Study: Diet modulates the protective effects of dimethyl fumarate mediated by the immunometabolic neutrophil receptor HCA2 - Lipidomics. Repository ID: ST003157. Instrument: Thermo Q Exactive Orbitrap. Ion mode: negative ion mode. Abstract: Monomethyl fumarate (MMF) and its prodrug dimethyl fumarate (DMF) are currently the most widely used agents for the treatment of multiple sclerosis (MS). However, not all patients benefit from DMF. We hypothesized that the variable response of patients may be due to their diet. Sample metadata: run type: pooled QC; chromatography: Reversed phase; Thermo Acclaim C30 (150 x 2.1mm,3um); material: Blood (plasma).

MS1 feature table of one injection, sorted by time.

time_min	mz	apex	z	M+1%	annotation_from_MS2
1.19	1485.821	1.7e6	1	61
1.19	1529.846	1.7e6	1	66
1.19	1441.794	1.5e6	1	73
1.19	1573.872	1.4e6	1	82
1.19	1617.898	1.3e6	1	90
1.19	1353.743	1.2e6	1	66
1.19	1705.951	1.0e6	1	83
1.19	1662.929	1.0e6	-	-
1.19	1750.981	7.1e5	-	-
1.22	1397.770	1.3e6	1	74
1.22	1309.717	9.5e5	-	-
1.29	269.087	1.5e6	1	10
1.38	512.268	7.9e5	1	38
1.38	572.242	6.2e5	-	-
1.42	514.284	1.5e7	1	31
1.42	398.101	6.5e5	-	-
1.47	329.030	1.6e6	1	15	C16H9O8-
1.52	291.083	1.3e6	1	13	EDTA, C10H16N2O8 [M-H]-
1.58	329.233	9.9e5	1	18
1.58	407.280	9.4e5	1	31
1.60	343.994	6.5e6	1	12
1.60	498.289	2.0e6	1	23
1.60	267.160	6.0e5	-	-	C15H23O4-
1.63	329.046	1.3e6	1	10
1.72	315.041	6.0e5	-	-
1.80	484.268	1.1e6	1	25	LPC 12:0, C20H42NO7P [M+HCOO]-
1.96	265.148	1.5e6	1	12	C12H26O4S [M-H]-
2.29	562.315	1.8e6	1	30	LPC 18:3, C26H48NO7P [M+HCOO]-
2.29	311.168	8.1e5	1	20
2.32	512.299	4.8e6	1	24	LPC 14:0, C22H46NO7P [M+HCOO]-
2.32	452.278	8.7e5	1	25
2.32	502.294	6.1e5	1	25	C25H45NO7P-
2.35	619.289	3.9e6	1	30	LPI 20:4, C29H49O12P [M-H]-
2.38	595.289	6.2e5	-	-	LPI 18:2, C27H49O12P [M-H]-
2.45	538.315	8.5e6	1	27
2.49	612.330	1.3e7	1	35	LPC 22:6, C30H50NO7P [M+HCOO]-
2.49	552.309	9.1e6	1	29	C29H47NO7P-
2.49	478.293	2.3e6	1	26	C23H45NO7P-
2.49	1057.647	5.8e5	1	64
2.52	524.277	1.9e6	1	41	LPE 22:6, C27H44NO7P [M-H]-
